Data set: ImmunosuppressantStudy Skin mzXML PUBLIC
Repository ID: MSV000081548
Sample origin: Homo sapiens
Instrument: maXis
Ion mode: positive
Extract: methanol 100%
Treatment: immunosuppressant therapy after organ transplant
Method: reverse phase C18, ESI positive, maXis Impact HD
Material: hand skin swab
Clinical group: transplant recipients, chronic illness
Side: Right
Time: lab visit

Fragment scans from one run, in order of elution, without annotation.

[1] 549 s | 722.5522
| mz | Rel. Int. |
| ---: | ---: |
| 115.1119 | 47 |
| 117.0912 | 29 |
| 173.1550 | 100 |
| 174.1557 | 14 |
| 175.1339 | 18 |
| 214.1569 | 16 |
| 231.1947 | 25 |
| 232.1995 | 11 |
| 233.1740 | 25 |
| 255.1579 | 9 |
| 262.2545 | 10 |
| 283.2651 | 19 |
| 289.2381 | 16 |
| 369.2592 | 17 |
| 371.2422 | 34 |
| 387.2670 | 12 |
| 429.2812 | 22 |
| 469.2895 | 13 |
| 485.3505 | 10 |
| 487.3311 | 13 |
| 503.3573 | 11 |
| 603.4093 | 12 |
| 621.4147 | 10 |
| 659.4656 | 10 |
| 679.4594 | 17 |
| 719.5081 | 35 |
| 720.5183 | 27 |

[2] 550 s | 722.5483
| mz | Rel. Int. |
| ---: | ---: |
| 115.1127 | 33 |
| 117.0912 | 37 |
| 173.1540 | 100 |
| 174.1571 | 13 |
| 175.1330 | 20 |
| 185.1348 | 11 |
| 214.1550 | 14 |
| 227.1994 | 15 |
| 231.1942 | 27 |
| 233.1718 | 28 |
| 255.1605 | 12 |
| 262.2523 | 14 |
| 283.2628 | 19 |
| 311.2199 | 16 |
| 369.2585 | 18 |
| 379.2590 | 10 |
| 408.7819 | 11 |
| 429.2823 | 20 |
| 469.2836 | 13 |
| 503.3557 | 13 |
| 505.3834 | 11 |
| 561.4012 | 10 |
| 619.4441 | 10 |
| 719.5226 | 21 |
| 720.5113 | 12 |
| 720.5399 | 15 |

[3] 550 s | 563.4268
| mz | Rel. Int. |
| ---: | ---: |
| 107.9681 | 4 |
| 121.0996 | 3 |
| 139.0638 | 3 |
| 151.0390 | 5 |
| 193.0761 | 3 |
| 195.1431 | 3 |
| 205.1267 | 3 |
| 233.0959 | 3 |
| 233.1172 | 3 |
| 243.1391 | 3 |
| 250.1528 | 3 |
| 253.2332 | 3 |
| 259.1010 | 3 |
| 261.1405 | 3 |
| 276.1642 | 3 |
| 277.1364 | 3 |
| 277.1772 | 3 |
| 279.1543 | 4 |
| 281.1467 | 3 |
| 283.1228 | 3 |
| 283.1663 | 8 |
| 291.1955 | 4 |
| 299.3118 | 3 |
| 308.1131 | 3 |
| 310.3438 | 3 |
| 321.9110 | 3 |
| 405.2838 | 3 |
| 423.1855 | 3 |
| 494.2721 | 3 |
| 515.3242 | 3 |
| 516.4216 | 3 |
| 560.3966 | 7 |
| 560.5043 | 4 |
| 561.3296 | 10 |
| 561.4124 | 6 |
| 563.4268 | 100 |

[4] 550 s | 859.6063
| mz | Rel. Int. |
| ---: | ---: |
| 115.0770 | 56 |
| 117.0918 | 40 |
| 157.1225 | 46 |
| 175.1338 | 77 |
| 186.1234 | 40 |
| 215.1458 | 44 |
| 233.1749 | 76 |
| 291.2179 | 38 |
| 389.2445 | 64 |
| 409.2630 | 98 |
| 409.7704 | 57 |
| 438.2879 | 92 |
| 438.7931 | 47 |
| 447.2942 | 80 |
| 467.3084 | 67 |
| 467.8089 | 73 |
| 487.3246 | 39 |
| 496.3314 | 38 |
| 505.3358 | 43 |
| 525.3516 | 73 |
| 526.3561 | 49 |
| 554.3688 | 43 |
| 554.8763 | 49 |
| 563.3776 | 89 |
| 583.3881 | 45 |
| 583.8875 | 65 |
| 612.9133 | 44 |
| 621.4186 | 49 |
| 679.4568 | 59 |
| 737.4962 | 42 |
| 795.5430 | 100 |
| 796.5402 | 42 |
| 853.5847 | 53 |
| 854.5865 | 67 |
| 855.5903 | 39 |
| 857.6161 | 61 |

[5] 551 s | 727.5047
| mz | Rel. Int. |
| ---: | ---: |
| 115.1125 | 3 |
| 117.0897 | 3 |
| 121.0993 | 2 |
| 165.0922 | 3 |
| 173.1522 | 8 |
| 174.1566 | 4 |
| 205.0835 | 2 |
| 231.1953 | 4 |
| 262.2478 | 6 |
| 311.2148 | 4 |
| 311.2944 | 5 |
| 333.2043 | 2 |
| 339.3253 | 4 |
| 369.2535 | 3 |
| 401.1880 | 2 |
| 415.2071 | 3 |
| 417.2242 | 5 |
| 419.2367 | 2 |
| 427.2940 | 2 |
| 445.2547 | 3 |
| 447.2661 | 3 |
| 469.2826 | 3 |
| 470.3151 | 2 |
| 471.2667 | 2 |
| 487.3199 | 2 |
| 543.3891 | 2 |
| 724.5363 | 3 |
| 724.8338 | 15 |
| 725.1678 | 12 |
| 725.5043 | 17 |
| 725.8303 | 6 |
| 727.5049 | 100 |

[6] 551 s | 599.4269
| mz | Rel. Int. |
| ---: | ---: |
| 79.0556 | 6 |
| 95.0531 | 8 |
| 133.0890 | 9 |
| 147.0829 | 7 |
| 151.0264 | 6 |
| 159.0497 | 7 |
| 177.1186 | 6 |
| 189.1616 | 6 |
| 201.1659 | 7 |
| 203.1129 | 7 |
| 205.0816 | 9 |
| 217.1183 | 8 |
| 235.1583 | 6 |
| 243.2088 | 6 |
| 284.1626 | 6 |
| 289.1493 | 6 |
| 299.1776 | 6 |
| 307.2390 | 6 |
| 315.1515 | 22 |
| 317.1733 | 28 |
| 319.1854 | 15 |
| 330.2186 | 8 |
| 343.2237 | 15 |
| 344.2360 | 6 |
| 345.2095 | 9 |
| 395.3679 | 7 |
| 411.3549 | 15 |
| 443.3462 | 100 |
| 444.3516 | 33 |
| 445.3445 | 8 |
| 485.3561 | 9 |
| 486.3568 | 10 |
| 496.8333 | 6 |
| 501.3846 | 7 |
| 597.4473 | 7 |
| 599.4217 | 31 |

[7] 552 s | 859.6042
| mz | Rel. Int. |
| ---: | ---: |
| 115.0757 | 42 |
| 117.0919 | 43 |
| 175.1324 | 100 |
| 186.1234 | 40 |
| 233.1741 | 56 |
| 313.1982 | 34 |
| 331.2085 | 33 |
| 351.2189 | 37 |
| 371.2402 | 31 |
| 389.2503 | 34 |
| 409.2635 | 52 |
| 438.2863 | 59 |
| 438.7849 | 32 |
| 447.2900 | 67 |
| 467.3048 | 38 |
| 467.8073 | 41 |
| 487.3264 | 39 |
| 496.3263 | 82 |
| 505.3357 | 66 |
| 506.3372 | 50 |
| 525.3517 | 49 |
| 554.3685 | 48 |
| 563.3757 | 48 |
| 583.3932 | 48 |
| 621.4183 | 42 |
| 641.4297 | 46 |
| 641.9335 | 48 |
| 670.4481 | 49 |
| 679.4559 | 60 |
| 680.4695 | 31 |
| 737.5016 | 51 |
| 795.5408 | 74 |
| 853.5822 | 75 |
| 854.5840 | 36 |
| 856.5996 | 39 |
| 857.5999 | 57 |

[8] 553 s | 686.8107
| mz | Rel. Int. |
| ---: | ---: |
| 115.1129 | 11 |
| 173.1542 | 34 |
| 231.1951 | 19 |
| 233.1755 | 10 |
| 243.1715 | 9 |
| 313.2009 | 8 |
| 371.2384 | 15 |
| 387.2664 | 9 |
| 399.2150 | 12 |
| 401.2289 | 38 |
| 402.2340 | 10 |
| 403.2495 | 14 |
| 404.2500 | 10 |
| 429.2760 | 13 |
| 433.2930 | 19 |
| 573.4425 | 12 |
| 621.4151 | 10 |
| 640.9537 | 9 |
| 683.4944 | 9 |
| 684.4873 | 11 |
| 686.8104 | 100 |

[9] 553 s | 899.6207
| mz | Rel. Int. |
| ---: | ---: |
| 87.0452 | 100 |
| 99.0805 | 22 |
| 117.0906 | 17 |
| 125.1033 | 20 |
| 145.0865 | 27 |
| 175.1414 | 27 |
| 203.1278 | 40 |
| 204.1261 | 24 |
| 233.1698 | 17 |
| 258.1590 | 15 |
| 261.1680 | 40 |
| 287.1763 | 17 |
| 311.2939 | 23 |
| 319.2106 | 25 |
| 349.1920 | 24 |
| 417.2452 | 31 |
| 418.2487 | 19 |
| 435.2932 | 20 |
| 452.2854 | 20 |
| 475.2803 | 29 |
| 515.3933 | 30 |
| 533.3216 | 21 |
| 553.8612 | 17 |
| 575.4317 | 17 |
| 584.4404 | 15 |
| 591.3701 | 19 |
| 601.4462 | 17 |
| 613.4041 | 15 |
| 615.4288 | 20 |
| 684.4846 | 19 |
| 727.5033 | 16 |
| 881.5827 | 17 |
| 895.6802 | 34 |
| 896.6482 | 23 |
| 897.6426 | 52 |
| 899.6318 | 74 |

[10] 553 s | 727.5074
| mz | Rel. Int. |
| ---: | ---: |
| 115.1126 | 8 |
| 151.0956 | 8 |
| 173.1535 | 21 |
| 175.1416 | 9 |
| 251.1244 | 9 |
| 261.1446 | 9 |
| 267.1578 | 10 |
| 283.2672 | 7 |
| 311.2993 | 10 |
| 339.3292 | 12 |
| 340.3193 | 8 |
| 345.2059 | 9 |
| 359.2318 | 8 |
| 417.2230 | 17 |
| 419.2358 | 9 |
| 431.2827 | 8 |
| 443.2397 | 13 |
| 443.2788 | 10 |
| 445.2542 | 24 |
| 446.2670 | 9 |
| 447.2756 | 12 |
| 447.3438 | 8 |
| 473.2801 | 9 |
| 619.4317 | 8 |
| 657.4350 | 8 |
| 676.5674 | 7 |
| 724.0343 | 10 |
| 724.5310 | 10 |
| 724.8336 | 51 |
| 725.1140 | 8 |
| 725.1697 | 98 |
| 725.3701 | 9 |
| 725.5040 | 57 |
| 725.6883 | 7 |
| 725.8408 | 24 |
| 727.5107 | 100 |

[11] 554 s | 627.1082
| mz | Rel. Int. |
| ---: | ---: |
| 117.0938 | 34 |
| 161.1013 | 17 |
| 165.0993 | 18 |
| 167.1065 | 30 |
| 186.1255 | 25 |
| 195.1142 | 24 |
| 212.0970 | 24 |
| 233.1719 | 24 |
| 279.1853 | 18 |
| 313.1947 | 31 |
| 315.1553 | 84 |
| 317.1730 | 100 |
| 318.1743 | 19 |
| 343.1884 | 39 |
| 343.2241 | 62 |
| 344.1990 | 19 |
| 344.2164 | 22 |
| 345.2035 | 100 |
| 345.2591 | 18 |
| 347.2139 | 20 |
| 380.2481 | 18 |
| 389.2449 | 35 |
| 409.2620 | 23 |
| 438.2817 | 24 |
| 447.2943 | 39 |
| 505.3344 | 43 |
| 506.3382 | 22 |
| 525.3810 | 22 |
| 563.3743 | 26 |
| 621.4211 | 38 |
| 623.4579 | 22 |
| 625.4797 | 32 |

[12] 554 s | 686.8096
| mz | Rel. Int. |
| ---: | ---: |
| 115.1129 | 7 |
| 117.0914 | 9 |
| 173.1531 | 19 |
| 231.1973 | 6 |
| 261.1417 | 6 |
| 289.2389 | 7 |
| 319.1855 | 7 |
| 341.2321 | 6 |
| 369.2613 | 8 |
| 399.2134 | 11 |
| 400.2180 | 7 |
| 401.2300 | 65 |
| 402.2345 | 23 |
| 403.2442 | 13 |
| 429.2770 | 10 |
| 431.2746 | 8 |
| 437.2896 | 8 |
| 679.4620 | 10 |
| 683.4878 | 9 |
| 684.4854 | 8 |
| 686.8112 | 100 |

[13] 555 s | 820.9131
| mz | Rel. Int. |
| ---: | ---: |
| 157.1233 | 59 |
| 175.1329 | 74 |
| 186.1223 | 68 |
| 215.1623 | 36 |
| 233.1761 | 79 |
| 313.1968 | 45 |
| 331.2115 | 35 |
| 351.2267 | 60 |
| 371.2451 | 33 |
| 389.2548 | 48 |
| 400.2629 | 40 |
| 409.2674 | 81 |
| 438.2886 | 75 |
| 438.7879 | 55 |
| 447.2935 | 99 |
| 467.3077 | 64 |
| 467.8129 | 39 |
| 496.8321 | 46 |
| 505.3355 | 100 |
| 525.3525 | 71 |
| 554.3693 | 58 |
| 554.8719 | 47 |
| 563.3777 | 93 |
| 583.3978 | 72 |
| 583.8950 | 59 |
| 603.4100 | 39 |
| 621.4155 | 61 |
| 641.4374 | 36 |
| 641.9379 | 34 |
| 679.4604 | 69 |
| 680.4617 | 46 |
| 728.5024 | 34 |
| 737.5030 | 81 |
| 795.5468 | 95 |
| 796.5444 | 47 |
| 817.5833 | 48 |

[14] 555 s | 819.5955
| mz | Rel. Int. |
| ---: | ---: |
| 99.0818 | 44 |
| 115.0747 | 58 |
| 117.0917 | 84 |
| 157.1233 | 41 |
| 175.1313 | 97 |
| 233.1748 | 73 |
| 291.2187 | 76 |
| 313.1980 | 54 |
| 380.2452 | 91 |
| 389.2524 | 56 |
| 409.2686 | 80 |
| 409.7700 | 37 |
| 429.2852 | 49 |
| 438.7886 | 82 |
| 447.2917 | 96 |
| 448.2952 | 54 |
| 467.3061 | 55 |
| 496.3304 | 55 |
| 496.8350 | 44 |
| 505.3364 | 50 |
| 525.3523 | 50 |
| 525.8526 | 69 |
| 554.3690 | 52 |
| 554.8735 | 38 |
| 563.3749 | 93 |
| 564.3776 | 50 |
| 583.8991 | 38 |
| 621.4178 | 69 |
| 641.4387 | 80 |
| 679.4641 | 93 |
| 737.5016 | 59 |
| 738.5071 | 47 |
| 795.5474 | 89 |
| 816.5957 | 37 |
| 817.5927 | 100 |
| 819.5920 | 80 |

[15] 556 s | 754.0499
| mz | Rel. Int. |
| ---: | ---: |
| 115.0767 | 14 |
| 115.1114 | 46 |
| 117.0903 | 32 |
| 148.1237 | 14 |
| 173.1542 | 100 |
| 174.1542 | 17 |
| 175.1330 | 24 |
| 193.1288 | 16 |
| 227.1993 | 53 |
| 231.1931 | 36 |
| 233.0119 | 14 |
| 262.2528 | 24 |
| 299.1985 | 15 |
| 301.2343 | 15 |
| 311.2186 | 14 |
| 312.2220 | 14 |
| 369.2602 | 23 |
| 371.2472 | 16 |
| 429.2825 | 35 |
| 430.2808 | 15 |
| 465.3544 | 22 |
| 471.3007 | 16 |
| 483.3773 | 16 |
| 485.3428 | 23 |
| 497.3246 | 26 |
| 501.2862 | 15 |
| 503.3545 | 14 |
| 589.4249 | 14 |
| 750.5579 | 18 |

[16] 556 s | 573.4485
| mz | Rel. Int. |
| ---: | ---: |
| 107.0843 | 3 |
| 123.1087 | 3 |
| 125.0965 | 5 |
| 127.1114 | 4 |
| 147.0146 | 3 |
| 150.1007 | 3 |
| 151.1101 | 4 |
| 159.1206 | 3 |
| 162.1366 | 4 |
| 176.1346 | 4 |
| 197.0759 | 4 |
| 197.1374 | 3 |
| 214.1222 | 3 |
| 217.1171 | 3 |
| 222.0683 | 4 |
| 239.1242 | 3 |
| 259.1262 | 3 |
| 261.1469 | 100 |
| 262.1491 | 30 |
| 275.1608 | 53 |
| 276.1646 | 4 |
| 289.1768 | 23 |
| 290.1769 | 7 |
| 291.1917 | 7 |
| 305.1812 | 3 |
| 317.2035 | 3 |
| 318.2171 | 3 |
| 327.2390 | 4 |
| 417.3478 | 4 |
| 418.3451 | 3 |
| 513.3802 | 2 |
| 552.3618 | 4 |
| 557.4141 | 4 |
| 571.4322 | 5 |
| 573.4468 | 51 |

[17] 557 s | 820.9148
| mz | Rel. Int. |
| ---: | ---: |
| 117.0908 | 72 |
| 157.1217 | 86 |
| 175.1316 | 69 |
| 233.1772 | 44 |
| 389.2510 | 40 |
| 409.2681 | 57 |
| 409.7670 | 32 |
| 438.2892 | 77 |
| 438.7859 | 30 |
| 447.2924 | 82 |
| 448.2955 | 42 |
| 467.3075 | 70 |
| 467.8098 | 48 |
| 496.3260 | 100 |
| 496.8354 | 42 |
| 505.3329 | 65 |
| 525.3486 | 68 |
| 525.8477 | 40 |
| 526.3508 | 35 |
| 554.3716 | 36 |
| 554.8754 | 28 |
| 563.3738 | 40 |
| 564.3785 | 32 |
| 583.3910 | 48 |
| 612.4175 | 36 |
| 612.9207 | 41 |
| 621.4148 | 58 |
| 622.4218 | 46 |
| 641.9304 | 43 |
| 670.4500 | 31 |
| 679.4588 | 50 |
| 699.4780 | 39 |
| 737.5010 | 44 |
| 795.5411 | 84 |
| 796.5454 | 34 |
| 817.5820 | 31 |

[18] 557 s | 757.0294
| mz | Rel. Int. |
| ---: | ---: |
| 115.0733 | 3 |
| 115.1143 | 4 |
| 173.1538 | 13 |
| 174.1595 | 3 |
| 227.1299 | 2 |
| 231.1949 | 5 |
| 233.1705 | 2 |
| 262.2488 | 3 |
| 311.2195 | 3 |
| 333.1556 | 2 |
| 369.2546 | 2 |
| 371.2365 | 5 |
| 387.2681 | 3 |
| 399.1933 | 2 |
| 411.3637 | 2 |
| 427.3040 | 2 |
| 429.2886 | 3 |
| 430.2853 | 2 |
| 447.2680 | 2 |
| 461.2781 | 2 |
| 471.2905 | 2 |
| 473.2877 | 2 |
| 475.3001 | 2 |
| 499.2589 | 2 |
| 659.4730 | 2 |
| 737.4950 | 3 |
| 755.4460 | 3 |
| 757.0295 | 100 |

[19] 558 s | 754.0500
| mz | Rel. Int. |
| ---: | ---: |
| 115.1129 | 44 |
| 117.0920 | 27 |
| 173.1526 | 100 |
| 174.1559 | 9 |
| 175.1324 | 16 |
| 227.1307 | 11 |
| 227.2009 | 21 |
| 231.1964 | 38 |
| 233.1775 | 19 |
| 243.1750 | 9 |
| 289.2348 | 19 |
| 291.2166 | 11 |
| 311.2153 | 18 |
| 347.2789 | 9 |
| 371.2419 | 17 |
| 372.2403 | 9 |
| 387.2842 | 15 |
| 411.3611 | 13 |
| 429.2816 | 25 |
| 445.3083 | 16 |
| 471.3100 | 14 |
| 485.3474 | 10 |
| 543.3870 | 12 |
| 601.4335 | 16 |
| 619.4485 | 13 |
| 621.4071 | 9 |
| 750.5646 | 14 |

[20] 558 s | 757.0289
| mz | Rel. Int. |
| ---: | ---: |
| 115.1122 | 4 |
| 117.0912 | 5 |
| 173.1520 | 12 |
| 174.1565 | 3 |
| 175.1291 | 2 |
| 203.1275 | 2 |
| 214.1511 | 3 |
| 228.2023 | 2 |
| 231.1967 | 4 |
| 289.2393 | 2 |
| 371.2412 | 4 |
| 387.2753 | 2 |
| 411.3596 | 2 |
| 427.3018 | 3 |
| 429.2788 | 4 |
| 445.2619 | 3 |
| 445.3075 | 2 |
| 470.2975 | 2 |
| 485.2866 | 2 |
| 487.3224 | 2 |
| 543.3929 | 3 |
| 621.4113 | 2 |
| 692.5860 | 2 |
| 737.5075 | 2 |
| 754.2131 | 2 |
| 757.0305 | 100 |

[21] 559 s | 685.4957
| mz | Rel. Int. |
| ---: | ---: |
| 115.1111 | 3 |
| 117.0915 | 6 |
| 159.1348 | 3 |
| 173.1515 | 11 |
| 231.1953 | 2 |
| 250.1098 | 2 |
| 371.2381 | 2 |
| 385.2334 | 3 |
| 387.2647 | 2 |
| 399.2144 | 7 |
| 401.2273 | 100 |
| 402.2315 | 21 |
| 403.2361 | 6 |
| 427.2958 | 3 |
| 429.2747 | 5 |
| 430.2813 | 2 |
| 445.3079 | 3 |
| 487.3192 | 3 |
| 503.3499 | 2 |
| 679.4553 | 2 |
| 683.4859 | 7 |
| 685.4977 | 47 |

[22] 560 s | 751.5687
| mz | Rel. Int. |
| ---: | ---: |
| 115.1123 | 33 |
| 117.0911 | 37 |
| 127.1130 | 16 |
| 173.1521 | 100 |
| 209.0779 | 14 |
| 227.1993 | 43 |
| 231.1940 | 31 |
| 232.1987 | 13 |
| 233.1467 | 14 |
| 233.1719 | 23 |
| 234.1771 | 11 |
| 255.1562 | 23 |
| 369.2550 | 26 |
| 371.2424 | 21 |
| 389.2378 | 12 |
| 411.3664 | 14 |
| 429.2808 | 13 |
| 430.2866 | 13 |
| 467.2704 | 14 |
| 469.2900 | 29 |
| 487.3192 | 12 |
| 545.3708 | 11 |
| 561.3905 | 16 |
| 563.3699 | 17 |
| 601.4169 | 13 |
| 620.4469 | 13 |
| 719.5470 | 11 |
| 733.5169 | 16 |
| 747.5336 | 12 |
| 748.5302 | 26 |
| 749.5408 | 54 |
| 749.8411 | 11 |

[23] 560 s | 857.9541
| mz | Rel. Int. |
| ---: | ---: |
| 87.0441 | 42 |
| 117.0907 | 75 |
| 157.1232 | 50 |
| 175.1330 | 90 |
| 186.1219 | 43 |
| 233.1725 | 81 |
| 380.2411 | 56 |
| 389.2473 | 79 |
| 409.2655 | 62 |
| 409.7670 | 42 |
| 438.2896 | 82 |
| 438.7840 | 43 |
| 447.2925 | 85 |
| 448.2935 | 41 |
| 467.3043 | 100 |
| 496.3264 | 78 |
| 496.8292 | 61 |
| 505.3329 | 92 |
| 525.3463 | 98 |
| 525.8456 | 71 |
| 554.3699 | 97 |
| 563.3702 | 82 |
| 583.3875 | 38 |
| 612.4110 | 95 |
| 612.9108 | 39 |
| 613.4136 | 38 |
| 621.4136 | 57 |
| 641.4295 | 46 |
| 670.4503 | 46 |
| 670.9558 | 61 |
| 679.4588 | 88 |
| 737.4983 | 86 |
| 795.5435 | 96 |
| 853.5818 | 80 |
| 854.5850 | 81 |
| 855.6110 | 55 |

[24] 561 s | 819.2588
| mz | Rel. Int. |
| ---: | ---: |
| 99.0798 | 36 |
| 117.0907 | 86 |
| 157.1208 | 57 |
| 175.1323 | 64 |
| 186.1233 | 50 |
| 233.1738 | 46 |
| 313.1970 | 36 |
| 331.2072 | 40 |
| 380.2453 | 34 |
| 389.2499 | 71 |
| 409.2655 | 41 |
| 429.2797 | 36 |
| 438.2876 | 73 |
| 438.7905 | 51 |
| 447.2927 | 73 |
| 448.2976 | 46 |
| 466.3032 | 32 |
| 467.3058 | 100 |
| 467.8105 | 67 |
| 496.3288 | 49 |
| 496.8307 | 48 |
| 505.3365 | 65 |
| 506.3402 | 33 |
| 525.3447 | 70 |
| 525.8491 | 47 |
| 554.3690 | 80 |
| 554.8741 | 53 |
| 563.3741 | 91 |
| 583.3942 | 49 |
| 612.9078 | 48 |
| 621.4124 | 63 |
| 679.4576 | 79 |
| 680.4607 | 36 |
| 737.5007 | 99 |
| 795.5392 | 60 |
| 817.5793 | 37 |

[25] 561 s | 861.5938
| mz | Rel. Int. |
| ---: | ---: |
| 117.0908 | 17 |
| 186.1243 | 11 |
| 233.1744 | 16 |
| 313.1991 | 12 |
| 351.2236 | 10 |
| 371.2388 | 12 |
| 380.2451 | 16 |
| 380.7435 | 11 |
| 389.2517 | 27 |
| 409.2646 | 28 |
| 409.7657 | 11 |
| 429.2864 | 10 |
| 438.2857 | 23 |
| 438.7876 | 15 |
| 447.2910 | 24 |
| 467.3097 | 26 |
| 467.8098 | 15 |
| 496.3264 | 14 |
| 496.8289 | 11 |
| 505.3376 | 18 |
| 525.3477 | 19 |
| 554.3690 | 28 |
| 554.8648 | 13 |
| 563.3752 | 12 |
| 583.3885 | 15 |
| 612.4163 | 10 |
| 612.9122 | 16 |
| 621.4159 | 24 |
| 641.9301 | 14 |
| 670.4555 | 9 |
| 679.4639 | 15 |
| 737.4983 | 20 |
| 795.5395 | 17 |
| 853.5843 | 32 |
| 859.5967 | 10 |
| 861.5963 | 100 |

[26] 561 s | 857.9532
| mz | Rel. Int. |
| ---: | ---: |
| 115.0758 | 43 |
| 117.0909 | 98 |
| 157.1211 | 41 |
| 175.1324 | 99 |
| 186.1240 | 32 |
| 233.1743 | 67 |
| 313.1966 | 38 |
| 371.2396 | 55 |
| 389.2500 | 80 |
| 409.2625 | 53 |
| 409.7696 | 51 |
| 438.2853 | 81 |
| 438.7877 | 33 |
| 447.2937 | 74 |
| 467.3064 | 100 |
| 467.8055 | 45 |
| 487.3196 | 33 |
| 496.3263 | 66 |
| 496.8292 | 58 |
| 505.3323 | 77 |
| 506.3325 | 31 |
| 525.3552 | 75 |
| 526.3492 | 40 |
| 554.3661 | 46 |
| 563.3740 | 57 |
| 612.4097 | 32 |
| 621.4142 | 49 |
| 641.4286 | 31 |
| 641.9347 | 38 |
| 679.4586 | 71 |
| 737.4998 | 57 |
| 795.5411 | 62 |
| 796.5444 | 33 |
| 853.5837 | 57 |
| 854.5868 | 38 |
| 855.6073 | 71 |

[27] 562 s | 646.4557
| mz | Rel. Int. |
| ---: | ---: |
| 115.0764 | 15 |
| 117.0911 | 25 |
| 233.1715 | 31 |
| 291.2091 | 21 |
| 313.1926 | 25 |
| 331.2085 | 21 |
| 359.2174 | 35 |
| 361.1968 | 20 |
| 361.2340 | 100 |
| 363.2158 | 40 |
| 380.2465 | 26 |
| 389.2508 | 30 |
| 390.2468 | 17 |
| 409.2648 | 36 |
| 409.7654 | 14 |
| 429.2829 | 14 |
| 438.2864 | 18 |
| 447.2917 | 53 |
| 467.3016 | 19 |
| 487.3136 | 19 |
| 496.3260 | 21 |
| 496.8372 | 25 |
| 505.3299 | 22 |
| 506.3356 | 21 |
| 525.3510 | 18 |
| 525.8454 | 17 |
| 561.3543 | 17 |
| 563.3741 | 40 |
| 564.3787 | 20 |
| 611.9063 | 16 |
| 621.4156 | 44 |
| 643.4860 | 28 |
| 644.4786 | 19 |

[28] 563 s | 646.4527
| mz | Rel. Int. |
| ---: | ---: |
| 117.0912 | 36 |
| 175.1322 | 38 |
| 227.1977 | 21 |
| 233.1723 | 20 |
| 313.1948 | 42 |
| 331.2081 | 53 |
| 351.2270 | 37 |
| 359.2178 | 34 |
| 361.2358 | 90 |
| 362.1956 | 22 |
| 362.2368 | 26 |
| 363.2144 | 23 |
| 371.2307 | 35 |
| 389.2500 | 37 |
| 409.2635 | 30 |
| 409.7670 | 29 |
| 438.2810 | 52 |
| 447.2912 | 100 |
| 448.2947 | 60 |
| 467.3011 | 26 |
| 496.3299 | 25 |
| 503.3231 | 22 |
| 505.3325 | 58 |
| 506.3383 | 25 |
| 525.3519 | 37 |
| 525.8424 | 25 |
| 561.3598 | 24 |
| 563.3745 | 54 |
| 564.3766 | 26 |
| 612.9141 | 28 |
| 621.4127 | 83 |
| 622.4209 | 22 |
| 643.4769 | 27 |
| 644.4829 | 31 |

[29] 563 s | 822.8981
| mz | Rel. Int. |
| ---: | ---: |
| 108.0859 | 9 |
| 117.0916 | 15 |
| 157.1238 | 13 |
| 215.1454 | 15 |
| 233.1721 | 20 |
| 331.2046 | 10 |
| 380.2468 | 15 |
| 380.7497 | 12 |
| 389.2527 | 19 |
| 409.2647 | 15 |
| 409.7669 | 11 |
| 438.2859 | 24 |
| 438.7880 | 19 |
| 447.2898 | 29 |
| 467.3066 | 29 |
| 467.8072 | 15 |
| 496.3279 | 31 |
| 496.8350 | 9 |
| 505.3307 | 13 |
| 525.3512 | 18 |
| 525.8521 | 21 |
| 554.3687 | 20 |
| 563.3747 | 10 |
| 583.3893 | 16 |
| 583.8896 | 12 |
| 603.3923 | 9 |
| 612.4128 | 11 |
| 621.4184 | 17 |
| 679.4564 | 12 |
| 680.4605 | 9 |
| 699.4748 | 10 |
| 737.5001 | 30 |
| 795.5418 | 19 |
| 796.5392 | 16 |
| 820.5474 | 10 |
| 822.8989 | 100 |

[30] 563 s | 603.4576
| mz | Rel. Int. |
| ---: | ---: |
| 60.9121 | 2 |
| 93.0717 | 3 |
| 101.0707 | 5 |
| 117.1158 | 3 |
| 153.0942 | 3 |
| 180.1076 | 3 |
| 213.1612 | 3 |
| 225.1112 | 3 |
| 233.0410 | 3 |
| 255.1474 | 3 |
| 289.1524 | 2 |
| 291.1561 | 4 |
| 301.1789 | 4 |
| 302.1724 | 4 |
| 305.1660 | 3 |
| 313.2410 | 2 |
| 315.1520 | 3 |
| 317.1706 | 5 |
| 319.1896 | 28 |
| 320.1928 | 4 |
| 320.2221 | 9 |
| 332.1924 | 3 |
| 345.2068 | 5 |
| 347.2177 | 100 |
| 347.2790 | 3 |
| 347.3927 | 3 |
| 348.1777 | 3 |
| 348.2225 | 24 |
| 349.2296 | 5 |
| 457.0228 | 3 |
| 490.3743 | 3 |
| 587.4498 | 2 |
| 600.4338 | 2 |
| 601.4415 | 12 |
| 601.5236 | 7 |
| 603.4564 | 38 |
